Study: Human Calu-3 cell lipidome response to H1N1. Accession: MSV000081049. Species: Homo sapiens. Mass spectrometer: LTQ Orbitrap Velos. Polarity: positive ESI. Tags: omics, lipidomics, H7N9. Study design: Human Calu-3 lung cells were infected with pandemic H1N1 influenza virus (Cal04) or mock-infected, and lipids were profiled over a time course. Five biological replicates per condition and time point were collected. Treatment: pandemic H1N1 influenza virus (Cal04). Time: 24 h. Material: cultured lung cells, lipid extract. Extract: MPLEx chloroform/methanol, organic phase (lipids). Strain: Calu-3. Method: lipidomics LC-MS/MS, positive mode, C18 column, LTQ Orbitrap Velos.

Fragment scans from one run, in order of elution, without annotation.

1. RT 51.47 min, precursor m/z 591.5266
tall (above 50% of base peak): m/z 265.188 251.257
medium (15-50%): m/z 253.305 321.363 517.687 267.270 535.374 307.226 239.276
short (below 15%): m/z 149.198 573.610 337.157 235.224 499.435 123.065 367.315 266.224 547.274 135.119 536.462 280.145 576.132 561.537 237.282 191.139 589.625 254.297 339.284

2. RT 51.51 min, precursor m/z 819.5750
tall (above 50% of base peak): m/z 184.103 760.723 633.760 801.815 535.540 594.280 761.990
medium (15-50%): m/z 636.326 185.077

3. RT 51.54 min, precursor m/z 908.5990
tall (above 50% of base peak): m/z 329.955 184.070 389.029 328.954
medium (15-50%): m/z 388.027
short (below 15%): m/z 707.455 264.265 695.442 725.454 805.422 407.037 571.088 173.186 221.938 106.871 425.288 184.966 270.077

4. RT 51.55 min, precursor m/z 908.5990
tall (above 50% of base peak): m/z 849.473
medium (15-50%): m/z 389.047 848.455 890.703
short (below 15%): m/z 387.982 329.952 852.458 850.743 725.484 668.290 891.541 431.086 603.668 545.396 328.880 875.256 819.501 826.539 397.199 323.929 502.346 714.444 355.092 576.608 621.623 863.778 507.433 390.163

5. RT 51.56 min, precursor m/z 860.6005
tall (above 50% of base peak): m/z 184.071
medium (15-50%): m/z 262.047
short (below 15%): m/z 185.074 207.995 186.074 241.815 533.586 105.922 292.315 126.912 438.986 481.245 282.800 144.965 276.313 173.942 116.949 210.001

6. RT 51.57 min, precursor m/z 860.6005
tall (above 50% of base peak): m/z 603.794 849.653 208.082 675.645 262.182 695.469
medium (15-50%): m/z 258.100 800.605 361.442 801.658 732.670 745.889 842.653 653.773 424.384 772.500 455.950 802.374 582.613 184.083 744.593 843.772 600.656 282.932 785.832 586.751 733.799 824.562

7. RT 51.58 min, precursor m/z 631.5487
tall (above 50% of base peak): m/z 631.548 95.084
medium (15-50%): m/z 93.069 109.100 121.100 107.084 96.088 97.100 123.115 163.146 110.103 122.103
short (below 15%): m/z 94.072 91.053 164.149 108.087 135.115 119.084 111.115 105.068 124.118 137.130 98.103 133.099 131.084 149.130 268.268 136.119

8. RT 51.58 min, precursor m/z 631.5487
tall (above 50% of base peak): m/z 340.316 346.306 347.379 341.372 339.304
medium (15-50%): m/z 345.281 557.599 290.328 272.237 342.406 328.361 291.268
short (below 15%): m/z 267.336 273.312 175.149 164.102 613.685 343.331 289.260 163.047 145.020 177.062 147.128 162.095 269.307 265.213 203.175 274.286

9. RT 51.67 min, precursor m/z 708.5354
tall (above 50% of base peak): m/z 183.990
medium (15-50%): m/z 185.007
short (below 15%): m/z 185.996

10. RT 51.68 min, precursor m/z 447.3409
tall (above 50% of base peak): m/z 431.160 307.036
medium (15-50%): m/z 195.026
short (below 15%): m/z 442.048

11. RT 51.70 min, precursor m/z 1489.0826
tall (above 50% of base peak): m/z 782.578 706.573
medium (15-50%): m/z 783.582 707.577
short (below 15%): m/z 720.561 796.605 965.629 797.603 889.632 966.778 1430.023 721.585 1429.078 967.679 744.618 784.597 890.651

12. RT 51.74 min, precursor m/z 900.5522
tall (above 50% of base peak): m/z 706.616
medium (15-50%): m/z 640.718 882.813 868.626 283.079 883.827
short (below 15%): m/z 502.426 639.760 783.730 841.672 812.920 882.062 888.714 829.672 283.990 560.279 616.944 300.079 844.808 715.709 417.402 184.101 864.884 744.620 562.411 426.152 799.932 570.432

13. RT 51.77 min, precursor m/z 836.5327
tall (above 50% of base peak): m/z 818.810
medium (15-50%): m/z 777.782 739.157 693.973 651.598
short (below 15%): m/z 740.119 820.083 187.138 506.284 508.498 792.914 817.715 826.713 208.939 776.716 574.689 184.029 633.210

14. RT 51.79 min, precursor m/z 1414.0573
tall (above 50% of base peak): m/z 707.601 706.630
medium (15-50%): m/z 708.585
short (below 15%): m/z 721.608 720.628 890.670 722.615 889.776 1354.090 1355.136

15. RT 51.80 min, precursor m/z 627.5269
tall (above 50% of base peak): m/z 341.301 627.525
medium (15-50%): m/z 95.084 203.176 119.084
short (below 15%): m/z 109.100 133.099 91.053 105.068 395.310 97.100 123.115 121.100 93.069 117.068 269.223 107.084 267.265 147.115 131.084 111.115 137.131 161.130 145.099 157.099 171.114 135.115 175.145

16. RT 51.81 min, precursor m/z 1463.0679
tall (above 50% of base peak): m/z 756.592 706.586
medium (15-50%): m/z 757.582 707.585 770.605
short (below 15%): m/z 720.609 939.643 889.643 771.610 1403.091 1404.087 940.676 721.612

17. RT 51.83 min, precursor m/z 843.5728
tall (above 50% of base peak): m/z 593.559 660.437 564.690 661.372
medium (15-50%): m/z 828.211 708.721 811.848 806.307 520.649 740.553 787.594 772.541 839.090

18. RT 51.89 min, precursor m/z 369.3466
tall (above 50% of base peak): m/z 369.347
medium (15-50%): m/z 147.115 161.130
short (below 15%): m/z 135.115 109.100 175.146 243.207 149.130 259.238 95.084 215.176 189.161 257.223 203.176 287.269 233.223 123.115 273.254 229.192 121.100 163.146 247.239 97.100 111.115 217.192 219.208 201.161 133.099

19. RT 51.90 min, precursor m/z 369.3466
tall (above 50% of base peak): m/z 243.173 287.250 233.182 257.184 259.176 161.071 203.140 273.217
medium (15-50%): m/z 189.113 135.040 147.052 215.095 175.085 229.138 219.177 149.088 247.155 217.233 313.249 205.135 163.063 285.274 245.212
short (below 15%): m/z 179.185 271.209 299.281 201.096 165.111

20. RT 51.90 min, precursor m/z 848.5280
tall (above 50% of base peak): m/z 222.011
medium (15-50%): m/z 120.965 649.507
short (below 15%): m/z 124.035 627.525 341.300

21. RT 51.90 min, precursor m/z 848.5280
tall (above 50% of base peak): m/z 221.936 747.511 649.553
medium (15-50%): m/z 627.623
short (below 15%): m/z 564.332

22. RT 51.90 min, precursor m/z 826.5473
tall (above 50% of base peak): m/z 184.070 120.964 339.284 368.318 367.315 340.288 459.242 460.245
medium (15-50%): m/z 488.275 222.011 487.272
short (below 15%): m/z 195.000 361.265 390.302 389.298 223.014 362.272 224.014 605.530 627.512 109.100 185.078 497.538 191.788 553.770 199.153 605.750 813.845

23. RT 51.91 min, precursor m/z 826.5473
tall (above 50% of base peak): m/z 488.262 487.287 460.219 459.304
medium (15-50%): m/z 808.659
short (below 15%): m/z 368.379 469.359 184.219 367.412 340.348 222.016 725.823 389.339 473.420 718.587 614.380 782.530 768.589 745.121 767.607 771.957 794.715 544.258 574.288 223.006 504.235 714.522 464.863

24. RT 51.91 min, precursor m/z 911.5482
tall (above 50% of base peak): m/z 651.577 282.993
medium (15-50%): m/z 629.616
short (below 15%): m/z 669.577 652.248 650.606

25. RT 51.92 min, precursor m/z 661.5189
tall (above 50% of base peak): m/z 502.491 520.501 264.265
medium (15-50%): m/z 280.260
short (below 15%): m/z 121.100 600.466 135.115 95.084 97.100 256.259

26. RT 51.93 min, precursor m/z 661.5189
tall (above 50% of base peak): m/z 520.582 587.777
medium (15-50%): m/z 617.396 380.272 343.659 550.816 408.449 643.477 237.086 353.229 581.230 650.586 598.846 164.945

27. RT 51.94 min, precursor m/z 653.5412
tall (above 50% of base peak): m/z 653.540 95.084
medium (15-50%): m/z 119.084 91.053 109.100 105.068 93.069 133.099 131.084 123.115 97.100 203.176 341.300 145.099 117.068 107.084 121.099
short (below 15%): m/z 147.115 111.115 129.068 143.084 137.130 267.264 135.115 159.114 161.130 157.099 171.114

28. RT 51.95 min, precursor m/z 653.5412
tall (above 50% of base peak): m/z 341.277
medium (15-50%): m/z 369.265 367.354 295.216
short (below 15%): m/z 267.228 203.218 213.076 185.102 313.302 145.094 255.191 168.947 215.151 171.052 201.172 579.603 157.056 241.253 253.222 173.174 351.363 323.311 243.163 269.305 143.099 597.410 159.164 211.171

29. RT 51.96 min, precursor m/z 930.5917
tall (above 50% of base peak): m/z 912.707 913.321 670.716 809.486
medium (15-50%): m/z 300.902 431.289 785.631 895.643 826.283 690.340 786.367 651.028 480.376 574.199 354.031 525.043 629.733 747.789 669.499 624.299 345.318 380.237 484.482 784.712 625.293 779.101 668.803 594.612

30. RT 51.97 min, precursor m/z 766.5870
tall (above 50% of base peak): m/z 707.551 625.529 184.013
medium (15-50%): m/z 668.558 457.229 631.638 485.348 265.220 627.479 447.386 626.350 401.339 748.669 708.667
short (below 15%): m/z 705.698 331.257 229.262 211.007 476.476 623.726 501.263 321.176 429.469 503.122 339.279 347.008 557.678 711.557

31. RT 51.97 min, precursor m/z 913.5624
tall (above 50% of base peak): m/z 283.015
medium (15-50%): m/z 284.018 184.070 285.020
short (below 15%): m/z 265.004 95.084 203.049 631.548 341.300 109.100 313.247 369.274 630.539 266.010

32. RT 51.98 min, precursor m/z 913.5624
tall (above 50% of base peak): m/z 653.632 282.984 652.635
medium (15-50%): m/z 631.607 651.574
short (below 15%): m/z 284.002 630.583 629.550 285.112 671.688 670.671 369.385

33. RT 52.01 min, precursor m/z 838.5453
tall (above 50% of base peak): m/z 653.741 820.652
medium (15-50%): m/z 572.418 564.395 184.015 740.818
short (below 15%): m/z 180.122 778.472 309.337 455.279 603.411 819.788

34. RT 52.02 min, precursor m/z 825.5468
tall (above 50% of base peak): m/z 222.010 339.284 367.315 120.964
medium (15-50%): m/z 459.242 487.272
short (below 15%): m/z 604.529 223.014 626.510 361.266 184.070 389.297 124.035 195.000

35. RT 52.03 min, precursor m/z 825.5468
tall (above 50% of base peak): m/z 487.238 459.273
medium (15-50%): m/z 221.980
short (below 15%): m/z 645.689 339.291 724.606 604.646 489.323 223.019 807.670 184.096 367.405 684.548 397.273 727.695 640.576 515.196 765.156 469.245

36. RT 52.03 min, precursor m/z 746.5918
tall (above 50% of base peak): m/z 184.036
short (below 15%): m/z 185.086 362.347 186.005 687.535

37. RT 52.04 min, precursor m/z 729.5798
tall (above 50% of base peak): m/z 670.492 184.010 669.513
medium (15-50%): m/z 711.636
short (below 15%): m/z 545.525 546.589 671.364

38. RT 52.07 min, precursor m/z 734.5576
tall (above 50% of base peak): m/z 184.093
short (below 15%): m/z 185.102 505.467 715.843 688.974

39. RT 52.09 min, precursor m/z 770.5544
tall (above 50% of base peak): m/z 184.036
medium (15-50%): m/z 552.418
short (below 15%): m/z 735.034

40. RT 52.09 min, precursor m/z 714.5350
tall (above 50% of base peak): m/z 184.065
short (below 15%): m/z 682.541 574.364 517.421 372.970 452.266 395.181 707.593 341.735 293.333 482.384 474.492 463.548 573.722 477.731 503.358 658.410 603.781

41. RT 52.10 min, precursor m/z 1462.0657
tall (above 50% of base peak): m/z 756.567 706.547
short (below 15%): m/z 770.576 720.584 1403.090 939.730 889.713 757.589

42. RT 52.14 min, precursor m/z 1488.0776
tall (above 50% of base peak): m/z 782.636 706.576
medium (15-50%): m/z 796.658
short (below 15%): m/z 720.668 965.713 1429.171 889.682 783.586 756.693 707.519 732.644 781.682

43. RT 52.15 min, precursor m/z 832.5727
tall (above 50% of base peak): m/z 184.010
medium (15-50%): m/z 745.606
short (below 15%): m/z 649.648 821.104 731.563 611.503 814.801 544.321 773.673 776.456 736.623 479.562 620.708 495.409

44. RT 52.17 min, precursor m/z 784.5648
tall (above 50% of base peak): m/z 184.015
medium (15-50%): m/z 184.996
short (below 15%): m/z 186.067 262.083 766.494 725.698

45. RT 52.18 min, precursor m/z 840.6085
tall (above 50% of base peak): m/z 183.996 822.666 655.622
medium (15-50%): m/z 781.756 739.723 238.014
short (below 15%): m/z 823.607 755.695 622.317 186.071 742.715 653.717 604.235 654.555 784.707 808.659 576.501 741.026 763.746 572.558 743.558 243.255 687.454 480.464 544.507 657.645 455.309 797.323

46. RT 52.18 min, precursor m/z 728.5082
tall (above 50% of base peak): m/z 146.980 184.071 545.446 669.438
medium (15-50%): m/z 523.465 728.509
short (below 15%): m/z 441.231 413.200

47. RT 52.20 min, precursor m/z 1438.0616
tall (above 50% of base peak): m/z 732.581 706.572
short (below 15%): m/z 746.632 720.614 731.699 707.599 915.611 889.673 730.654 1379.127 733.540 917.768 890.740

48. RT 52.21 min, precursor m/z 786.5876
tall (above 50% of base peak): m/z 184.005
medium (15-50%): m/z 601.539 743.527 645.551
short (below 15%): m/z 768.653 727.604 185.002 186.088 522.401 688.648

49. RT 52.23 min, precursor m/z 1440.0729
tall (above 50% of base peak): m/z 733.662 707.620 732.674 706.669
medium (15-50%): m/z 734.640 708.611
short (below 15%): m/z 747.654 721.641 720.662 746.637 1380.129 916.709 890.663 748.613 1381.194 722.673 915.713 889.689 917.816

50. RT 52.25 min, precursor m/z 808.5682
tall (above 50% of base peak): m/z 184.005
medium (15-50%): m/z 710.662
short (below 15%): m/z 674.632 683.568 185.034 736.728 526.309 528.552 366.287 262.251 791.861 630.790 646.469 782.640 749.499 230.219 283.230 482.249 525.153

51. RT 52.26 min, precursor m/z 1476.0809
tall (above 50% of base peak): m/z 770.604 706.536
medium (15-50%): m/z 744.613 732.635
short (below 15%): m/z 784.593 720.598 1417.039 769.894 953.678 889.605 707.406 768.724 746.705 758.658 954.701 771.589
